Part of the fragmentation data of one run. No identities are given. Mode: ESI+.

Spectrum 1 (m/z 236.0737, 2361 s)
m/e:
219.0850,140.9610,95.0330,57.0380,180.0700,104.0581,57.9700,55.9341,77.0300,102.1100,179.1201,105.0940,135.0360,171.0951
Intensity:
100.0,57.9,56.8,40.0,30.3,16.8,15.1,10.5,9.4,9.3,8.8,8.8,7.0,6.1

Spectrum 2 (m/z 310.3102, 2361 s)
m/e:
101.1230,58.9681,56.9940,69.0070,83.1180,97.0710,265.2670,123.1500,250.0270,60.0300,121.0980,81.0440,95.0920,275.1981
Intensity:
100.0,57.6,43.2,27.3,26.8,23.4,22.0,19.9,18.4,15.5,14.7,10.9,10.8,10.3

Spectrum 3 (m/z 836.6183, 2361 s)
m/e:
184.0381,654.5980,185.0110,778.8390,778.4901,86.1070,778.0320,614.7080,125.0090,653.6501,146.9661,753.5910
Intensity:
100.0,24.0,17.2,16.1,8.4,8.3,3.3,2.5,2.5,2.2,2.2,2.1

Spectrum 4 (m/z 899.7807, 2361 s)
m/e:
601.4771,602.5060,899.7711,600.5941,81.0420,95.0861,599.6400,123.0831,109.0330,263.1220,96.0761,338.2870,135.0891,264.1360
Intensity:
100.0,89.5,78.7,55.8,13.9,12.6,12.2,8.3,7.1,6.3,6.0,5.8,5.7,5.1

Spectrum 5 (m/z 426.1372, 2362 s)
m/e:
355.7800,228.9560,383.7600,270.9261,100.9860,349.0930,369.9990,246.8970,408.3881,289.1350,354.7880,84.9850,88.0810,356.9770
Intensity:
100.0,63.7,19.8,16.3,12.9,11.5,7.0,5.8,5.1,3.6,3.4,3.3,2.8,2.6

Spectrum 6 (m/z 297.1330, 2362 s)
m/e:
226.9700,225.0740,283.0320,54.9281,73.0140,81.0350,229.0780,91.0581,56.9710,83.0500,109.0870,69.0431,225.9281,281.0261
Intensity:
100.0,38.1,31.5,30.3,29.3,24.0,21.5,20.7,19.8,15.3,14.8,13.6,12.8,11.4

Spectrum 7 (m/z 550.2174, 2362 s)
m/e:
384.7530,426.7910,356.8090,468.9081,510.9100,240.1360,239.1600,241.0380,223.0340,221.1280,222.0750,497.2640,297.1271,383.9040
Intensity:
100.0,66.8,35.9,31.8,20.6,10.4,7.5,7.0,6.5,6.4,5.4,4.8,4.7,4.2

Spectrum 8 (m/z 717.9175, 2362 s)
m/e:
512.9680,428.7290,470.9150,580.8981,386.7060,523.8380,607.9550,544.8511,516.8710,485.7380,565.9120,184.0440,356.8061,402.8370
Intensity:
100.0,98.4,97.8,72.4,68.8,54.0,52.6,49.6,38.6,34.6,32.6,31.8,29.7,26.9

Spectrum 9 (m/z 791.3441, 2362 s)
m/e:
184.0381,519.5300,547.5350,521.4711,315.2990,575.5360,775.3080,314.3350,495.5490,109.1490,493.4840,577.7141,549.4980,495.2280
Intensity:
100.0,42.7,32.9,30.3,26.5,20.7,19.6,17.7,16.8,15.1,14.2,12.9,12.0,10.3

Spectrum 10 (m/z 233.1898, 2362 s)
m/e:
56.9910,177.1181,215.1240,162.9280,121.0441,144.9720,191.1510,187.1150,205.0680,58.9440,148.9621,93.0121,174.9001,69.0710
Intensity:
100.0,94.5,77.2,51.3,46.9,44.8,41.6,40.0,32.7,31.4,27.8,22.2,20.9,19.6

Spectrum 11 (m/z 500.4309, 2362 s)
m/e:
74.0530,203.2021,58.9240,357.8440,184.8621,102.0540,356.9030,447.6750,116.9860,122.9700,95.0551,444.2150
Intensity:
100.0,14.3,6.6,3.8,3.8,3.5,3.2,2.9,2.8,2.8,2.8,2.3

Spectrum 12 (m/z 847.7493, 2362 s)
m/e:
550.4240,574.5360,549.3820,602.5990,551.4070,573.5471,575.5621,552.5590,549.7230,576.5601,548.4611,184.0710,572.6470,601.4360
Intensity:
100.0,64.3,59.7,59.5,56.5,51.9,45.4,43.8,43.6,39.2,38.7,35.0,32.3,31.9

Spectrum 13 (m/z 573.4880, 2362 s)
m/e:
573.4951,81.0340,95.0311,121.0861,83.0760,67.0011,123.1230,109.0891,135.0760,68.9990,237.2471,263.2071,137.0531,107.1201
Intensity:
100.0,19.7,18.5,12.0,11.6,11.5,10.6,10.4,9.9,7.9,6.8,6.0,6.0,5.2

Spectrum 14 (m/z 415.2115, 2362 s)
m/e:
119.0181,120.0691,345.8760,74.0380,123.0590,102.0781,135.0291,110.9620,345.2280,129.0080,56.9521,90.8690,70.9360,73.0660
Intensity:
100.0,53.8,9.7,7.6,5.2,4.6,4.6,4.5,4.3,4.2,4.0,3.9,3.6,3.3

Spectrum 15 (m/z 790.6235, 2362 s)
m/e:
183.9920,184.9601,186.0060,86.0930,731.5781,147.0431
Intensity:
100.0,23.5,10.2,4.9,3.2,2.7

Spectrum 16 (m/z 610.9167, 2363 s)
m/e:
356.1520,354.9930,510.8030,468.7770,426.8210,298.9850,511.1670,221.9911,542.9100,325.8090,221.2651,73.0340,384.7510,441.9411
Intensity:
100.0,99.1,27.7,21.8,21.0,17.0,15.5,13.3,11.8,11.6,10.8,10.5,10.5,9.6

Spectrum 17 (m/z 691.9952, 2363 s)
m/e:
550.0060,508.0120,631.8960,522.9120,582.0780,382.7530,481.7470,465.7650,437.9281,467.1040,480.7420,508.9350,396.8170,554.8951
Intensity:
100.0,83.7,80.9,66.1,41.2,40.6,34.7,34.5,29.0,27.7,27.1,26.7,25.4,25.0

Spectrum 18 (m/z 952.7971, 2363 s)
m/e:
599.4670,782.6330,86.0471,601.6020,552.9240,885.0210,102.0500,138.8680,822.9080,551.9670,638.8710,513.0790,153.8950,299.2460
Intensity:
100.0,42.0,36.2,36.1,26.4,23.4,22.8,21.6,21.2,20.6,20.5,20.3,19.9,18.5

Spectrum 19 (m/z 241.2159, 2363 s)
m/e:
223.0970,57.0070,83.0201,54.9770,105.0040,95.0671,185.0450,68.9420,81.0671,213.1200,91.0240,121.1281,71.0391,111.0940
Intensity:
100.0,80.3,64.2,50.0,49.6,38.6,38.0,36.9,33.2,31.0,30.7,29.0,28.3,28.0

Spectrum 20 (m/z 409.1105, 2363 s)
m/e:
270.9651,229.0390,352.8550,231.0210,56.9930,70.9850,391.2681,349.0310,111.0800,222.9750,123.0721,82.9441,226.9591,85.0750
Intensity:
100.0,95.1,9.0,6.5,5.0,4.5,4.5,4.5,4.1,3.9,3.4,3.4,3.3,3.2

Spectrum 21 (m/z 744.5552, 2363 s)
m/e:
184.0500,603.6210,621.8570,86.0161,497.8071
Intensity:
100.0,11.7,3.8,3.1,2.0

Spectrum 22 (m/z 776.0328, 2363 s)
m/e:
510.9240,426.7850,715.9860,542.9080,514.8890,578.9510,606.0060,468.9060,483.9000,356.7161,441.7250,526.9330,591.9050,552.8510
Intensity:
100.0,66.9,60.2,60.1,57.7,55.4,46.9,43.8,22.6,21.8,19.0,16.7,16.0,15.8

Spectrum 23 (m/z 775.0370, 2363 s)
m/e:
315.2820,509.9630,314.3181,577.8860,513.8660,541.9000,383.8300,184.2000,714.9811,604.9730,482.9200,425.6550,440.8170,355.9320
Intensity:
100.0,56.0,45.1,21.2,19.0,17.6,17.3,16.0,15.8,15.5,13.0,11.4,8.7,8.6

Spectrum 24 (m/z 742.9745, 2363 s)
m/e:
619.8781,184.0410,537.8431,510.8240,453.7370,495.8611,538.3110,468.4900,426.6600,577.6321,468.9160,469.5400,482.7710,412.0540
Intensity:
100.0,71.8,68.7,60.4,43.0,40.7,28.2,24.6,18.6,17.9,16.6,15.9,15.9,14.4

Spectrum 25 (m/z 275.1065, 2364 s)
m/e:
104.9980,197.0741,257.1250,123.0650,201.1131,149.0510,56.9630,108.9580,161.0050,95.1130,121.0391,191.1881,165.1961,135.1050
Intensity:
100.0,61.8,37.2,32.2,25.4,19.0,15.5,14.9,14.6,14.5,13.1,12.3,9.9,9.9

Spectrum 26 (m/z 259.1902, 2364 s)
m/e:
122.9410,99.0571,217.0611,174.9781,128.9910,95.0431,111.1240,54.9260,101.0410,145.0991,121.0940,185.1250,56.9861,187.0761
Intensity:
100.0,57.8,51.8,49.3,42.1,39.9,39.7,39.4,36.5,32.7,31.5,27.4,26.1,26.1

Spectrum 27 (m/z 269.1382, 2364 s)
m/e:
99.1070,100.0561,54.9640,57.0791,158.0580,71.0890,81.0611,55.9210,154.1000,152.0141,252.1880,82.9640,242.0521,57.9491
Intensity:
100.0,50.7,40.5,23.2,14.8,12.7,10.0,9.7,8.5,7.6,7.0,6.3,5.2,5.1

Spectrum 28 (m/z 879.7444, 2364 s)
m/e:
599.6021,184.0750,525.5311,543.4340,81.0130,95.1011,337.2810,261.2710,597.5780,109.1450,601.4891,135.1010,263.2271,161.0540
Intensity:
100.0,30.9,28.6,27.1,24.3,20.6,19.0,16.4,15.2,15.0,11.8,11.7,9.4,9.4

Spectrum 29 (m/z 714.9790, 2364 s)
m/e:
509.9561,425.7580,383.7751,578.0911,467.7510,605.0601,440.8130,398.7650,482.9970,541.9230,590.9570,513.6890,562.9911,514.0640
Intensity:
100.0,96.0,77.1,72.0,71.2,63.8,43.3,39.9,37.2,33.6,21.9,21.4,20.4,19.1

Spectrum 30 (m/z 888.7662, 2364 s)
m/e:
579.5521,578.6130,577.5391,805.5881,577.9330,95.0890,81.1020,622.6031,580.0160,579.2150,649.2040,259.8800,109.0460,580.3611
Intensity:
100.0,92.1,22.9,14.0,9.8,9.6,9.2,8.4,7.8,6.5,6.3,6.3,5.6,5.6

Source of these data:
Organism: Homo sapiens
Acquired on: Orbitrap Eclipse
Study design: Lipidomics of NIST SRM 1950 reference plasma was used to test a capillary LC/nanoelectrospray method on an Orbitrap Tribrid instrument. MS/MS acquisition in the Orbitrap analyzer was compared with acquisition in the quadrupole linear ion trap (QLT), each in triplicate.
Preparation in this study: NIST SRM 1950 plasma lipid extract, capillary nanoLC, nanoelectrospray, Orbitrap Eclipse; data-dependent MS/MS acquired in Orbitrap or linear ion trap.
Material: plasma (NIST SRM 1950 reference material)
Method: MS/MS in quadrupole linear ion trap
Project: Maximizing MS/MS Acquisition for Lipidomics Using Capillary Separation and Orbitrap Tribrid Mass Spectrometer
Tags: lipidomics, nanoLC, tribrid instrument
